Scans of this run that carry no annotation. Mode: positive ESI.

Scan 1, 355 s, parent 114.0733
strong (>30%): 72.9371 90.9476 91.0573
medium (5-30%): 72.0808 73.0468 108.9582

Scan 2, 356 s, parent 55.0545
strong (>30%): 53.0389 55.0546
medium (5-30%): 53.0026

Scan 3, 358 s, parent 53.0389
strong (>30%): 53.0389
medium (5-30%): 51.0233
weak (<5%): 50.0155

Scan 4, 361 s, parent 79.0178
strong (>30%): 56.9651
medium (5-30%): 53.0025 53.0389 55.0182 67.5100 76.5152
weak (<5%): 52.0311 79.0209

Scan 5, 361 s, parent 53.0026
strong (>30%): 53.0026
weak (<5%): 50.0155 51.0233

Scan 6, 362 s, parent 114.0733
strong (>30%): 72.9371 90.9476 91.0573
medium (5-30%): 72.0808 73.0468 108.9582

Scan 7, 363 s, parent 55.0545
strong (>30%): 53.0389 55.0546
medium (5-30%): 53.0025
weak (<5%): 51.0234

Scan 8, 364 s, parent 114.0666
strong (>30%): 72.9371 90.9476 91.0573
medium (5-30%): 72.0808 73.0468 108.9582 114.0662

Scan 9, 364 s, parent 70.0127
strong (>30%): 56.9651
medium (5-30%): 67.5099
weak (<5%): 68.0496

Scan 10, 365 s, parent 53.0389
strong (>30%): 53.0389
medium (5-30%): 51.0233
weak (<5%): 50.0155

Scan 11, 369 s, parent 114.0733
strong (>30%): 72.9372 90.9477 91.0573
medium (5-30%): 72.0808 73.0468 108.9583

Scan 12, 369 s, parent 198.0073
strong (>30%): 68.0565 84.9595 91.0542 133.0100 138.0657

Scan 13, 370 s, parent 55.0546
strong (>30%): 53.0389 55.0546
medium (5-30%): 53.0026
weak (<5%): 51.0234

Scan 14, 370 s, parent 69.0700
strong (>30%): 53.0025 69.0699

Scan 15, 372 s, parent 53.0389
strong (>30%): 53.0389
medium (5-30%): 51.0233
weak (<5%): 50.0154

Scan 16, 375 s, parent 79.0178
strong (>30%): 56.9650
medium (5-30%): 52.0311 53.0025 53.0390 55.0181 67.5100 76.5151
weak (<5%): 58.5048

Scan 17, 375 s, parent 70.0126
strong (>30%): 56.9650
medium (5-30%): 67.5100 68.0497
weak (<5%): 58.5048

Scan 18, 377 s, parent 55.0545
strong (>30%): 53.0389 55.0545
medium (5-30%): 53.0025
weak (<5%): 51.0232 53.0137

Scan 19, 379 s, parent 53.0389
strong (>30%): 53.0389
medium (5-30%): 51.0233
weak (<5%): 50.0156

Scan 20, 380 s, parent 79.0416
strong (>30%): 53.0025 56.9651 79.0416
medium (5-30%): 52.0312 53.0389 55.0181 67.5099 76.5151

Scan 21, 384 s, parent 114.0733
strong (>30%): 72.9371 90.9477
medium (5-30%): 72.0808 73.0468 91.0573 108.9583

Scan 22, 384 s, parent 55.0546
strong (>30%): 53.0390 55.0546
medium (5-30%): 53.0025

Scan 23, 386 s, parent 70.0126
strong (>30%): 56.9651
medium (5-30%): 67.5100
weak (<5%): 58.5048

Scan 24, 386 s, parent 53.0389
strong (>30%): 53.0389
medium (5-30%): 51.0233
weak (<5%): 50.0155

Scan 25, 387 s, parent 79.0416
strong (>30%): 53.0025 56.9651 79.0416
medium (5-30%): 52.0311 53.0390 55.0182 67.5100 76.5151
weak (<5%): 51.0234

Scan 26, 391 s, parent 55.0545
strong (>30%): 53.0389 55.0545
medium (5-30%): 53.0026
weak (<5%): 51.0233

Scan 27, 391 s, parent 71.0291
strong (>30%): 59.5213 68.5265 71.0291
medium (5-30%): 54.0340 55.9346 56.9651 58.9980 60.0217 69.0270
weak (<5%): 65.9601

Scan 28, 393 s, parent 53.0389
strong (>30%): 53.0389
medium (5-30%): 51.0233
weak (<5%): 50.0155

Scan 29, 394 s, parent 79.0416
strong (>30%): 53.0025 56.9651 79.0416
medium (5-30%): 52.0312 53.0389 55.0181 67.5100 76.5151

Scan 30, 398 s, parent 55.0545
strong (>30%): 53.0389 55.0546
medium (5-30%): 53.0026
weak (<5%): 51.0235

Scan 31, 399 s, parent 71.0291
strong (>30%): 59.5213 68.5265 71.0291
medium (5-30%): 50.5162 50.8373 54.0340 55.9348 58.9981 59.1128 60.0219
weak (<5%): 53.2482

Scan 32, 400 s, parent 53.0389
strong (>30%): 53.0389
medium (5-30%): 51.0233
weak (<5%): 50.0155

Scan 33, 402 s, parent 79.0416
strong (>30%): 53.0026 56.9651 79.0417
medium (5-30%): 52.0312 55.0182 67.5100 76.5152
weak (<5%): 53.0390 58.5048 71.0127

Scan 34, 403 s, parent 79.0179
strong (>30%): 53.0026 56.9651
medium (5-30%): 52.0311 55.0182 67.5100 76.5152
weak (<5%): 53.0389 58.5048 71.0128

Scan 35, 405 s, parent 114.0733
strong (>30%): 72.9371 90.9476
medium (5-30%): 72.0808 73.0468 91.0573 108.9582

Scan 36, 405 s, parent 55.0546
strong (>30%): 53.0389 55.0545
medium (5-30%): 53.0025
weak (<5%): 51.0232

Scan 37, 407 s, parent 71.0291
strong (>30%): 59.5213 68.5265 71.0291
medium (5-30%): 50.5161 55.9345 58.6437 58.9980 60.0218 65.4812 69.0270

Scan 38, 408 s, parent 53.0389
strong (>30%): 53.0389
medium (5-30%): 51.0233
weak (<5%): 50.0155

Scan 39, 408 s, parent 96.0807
strong (>30%): 54.9472 55.0546 68.0576 70.9419 88.9521 92.0593 96.0807

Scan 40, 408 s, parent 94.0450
strong (>30%): 71.0291 80.0344
medium (5-30%): 53.0389 92.0525

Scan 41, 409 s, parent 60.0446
strong (>30%): 60.0446
medium (5-30%): 60.0810

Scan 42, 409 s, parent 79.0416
strong (>30%): 53.0025 56.9651 79.0416
medium (5-30%): 52.0312 55.0181 67.5100 76.5151
weak (<5%): 53.0389 54.0105 71.0128

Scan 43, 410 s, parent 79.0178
strong (>30%): 53.0025 56.9651
medium (5-30%): 52.0312 55.0182 67.5100 76.5151
weak (<5%): 51.0233 53.0389 71.0129

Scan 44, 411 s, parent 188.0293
strong (>30%): 142.1227 188.0294
weak (<5%): 86.0600 171.0553

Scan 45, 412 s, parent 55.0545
strong (>30%): 53.0389 55.0546
medium (5-30%): 53.0025
weak (<5%): 51.0232

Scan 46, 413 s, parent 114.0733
strong (>30%): 72.9371 90.9476
medium (5-30%): 72.0808 73.0468 91.0573 108.9582

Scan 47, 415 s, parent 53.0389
strong (>30%): 53.0389
medium (5-30%): 51.0233
weak (<5%): 50.0155

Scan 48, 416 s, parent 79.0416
strong (>30%): 53.0026 56.9651 79.0416
medium (5-30%): 52.0311 55.0182 67.5100 76.5151
weak (<5%): 53.0389 71.0128

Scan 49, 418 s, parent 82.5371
strong (>30%): 55.0545 71.0291 80.0343
medium (5-30%): 58.9980 60.0218 77.0083 80.0575
weak (<5%): 53.0026 53.0390 56.0498 59.9987

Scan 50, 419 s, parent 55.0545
strong (>30%): 53.0389 55.0545
medium (5-30%): 53.0025
weak (<5%): 51.0232

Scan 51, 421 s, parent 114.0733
strong (>30%): 72.9371 90.9476
medium (5-30%): 72.0808 73.0468 91.0573 108.9582

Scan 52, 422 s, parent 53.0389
strong (>30%): 53.0389
medium (5-30%): 51.0233
weak (<5%): 50.0155

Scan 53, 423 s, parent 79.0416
strong (>30%): 53.0025 56.9651 79.0416
medium (5-30%): 52.0311 55.0182 67.5100 76.5151
weak (<5%): 53.0390 71.0128

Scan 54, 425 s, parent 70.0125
strong (>30%): 56.9651
medium (5-30%): 58.5049 67.5099
weak (<5%): 68.0494

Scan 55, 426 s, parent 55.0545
strong (>30%): 53.0389 55.0545
medium (5-30%): 53.0026
weak (<5%): 51.0234

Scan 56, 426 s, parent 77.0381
strong (>30%): 51.0233 77.0385
medium (5-30%): 50.0155 53.0389

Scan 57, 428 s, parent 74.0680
strong (>30%): 56.0579
medium (5-30%): 56.0498 57.0338 59.5212 74.0680
weak (<5%): 54.0422 68.5265 71.0292

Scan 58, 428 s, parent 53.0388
strong (>30%): 53.0389
medium (5-30%): 51.0233
weak (<5%): 50.0155

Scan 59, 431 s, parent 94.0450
strong (>30%): 71.0291 80.0343
medium (5-30%): 53.0389 92.0523 92.0574
weak (<5%): 64.0102

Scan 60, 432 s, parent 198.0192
strong (>30%): 137.9871 198.0194
medium (5-30%): 180.0088

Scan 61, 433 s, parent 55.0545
strong (>30%): 53.0389 55.0545
medium (5-30%): 53.0025
weak (<5%): 51.0233 53.0137

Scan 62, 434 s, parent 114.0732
strong (>30%): 72.9371 90.9476
medium (5-30%): 72.0808 73.0468 91.0573 108.9582
weak (<5%): 71.0291

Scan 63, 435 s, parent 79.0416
strong (>30%): 53.0025 56.9651 79.0416
medium (5-30%): 52.0312 55.0181 67.5099 76.5151
weak (<5%): 51.0233 53.0389 53.9977 54.0103 58.5047 71.0127

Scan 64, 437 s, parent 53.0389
strong (>30%): 53.0389
medium (5-30%): 51.0233
weak (<5%): 50.0154

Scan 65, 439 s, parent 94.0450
strong (>30%): 71.0291 80.0344
medium (5-30%): 53.0389

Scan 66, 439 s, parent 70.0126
strong (>30%): 56.9651
medium (5-30%): 67.5100
weak (<5%): 58.5048

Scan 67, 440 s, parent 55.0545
strong (>30%): 53.0390 55.0546
medium (5-30%): 53.0025
weak (<5%): 51.0232

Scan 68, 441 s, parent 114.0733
strong (>30%): 72.9371 90.9476
medium (5-30%): 72.0808 73.0468 91.0573 108.9583

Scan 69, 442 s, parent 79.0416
strong (>30%): 53.0026 56.9651 79.0417
medium (5-30%): 52.0311 55.0182 67.5100 76.5151
weak (<5%): 51.0234 53.0390 54.0104 58.5049 71.0126 74.9753

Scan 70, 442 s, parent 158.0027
strong (>30%): 106.9919 125.0025
medium (5-30%): 97.0076 130.0649
weak (<5%): 112.0752 158.0028

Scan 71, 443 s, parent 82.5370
strong (>30%): 55.0546 71.0292 80.0344
medium (5-30%): 58.9981 60.0218 77.0083 80.0574
weak (<5%): 53.0025 56.0497 59.9989 62.0237 78.0091

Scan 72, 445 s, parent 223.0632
strong (>30%): 223.0636
medium (5-30%): 156.0011 199.9965 207.0322
weak (<5%): 74.9127 86.0960

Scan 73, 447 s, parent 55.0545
strong (>30%): 53.0389 55.0546
medium (5-30%): 53.0026
weak (<5%): 51.0234

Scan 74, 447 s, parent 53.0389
strong (>30%): 53.0389
medium (5-30%): 51.0233
weak (<5%): 50.0154

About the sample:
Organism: Homo sapiens
Method: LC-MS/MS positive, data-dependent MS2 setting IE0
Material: serum
Data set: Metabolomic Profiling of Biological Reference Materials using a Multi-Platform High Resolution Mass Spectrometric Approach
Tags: Metabolomics, Biofluid
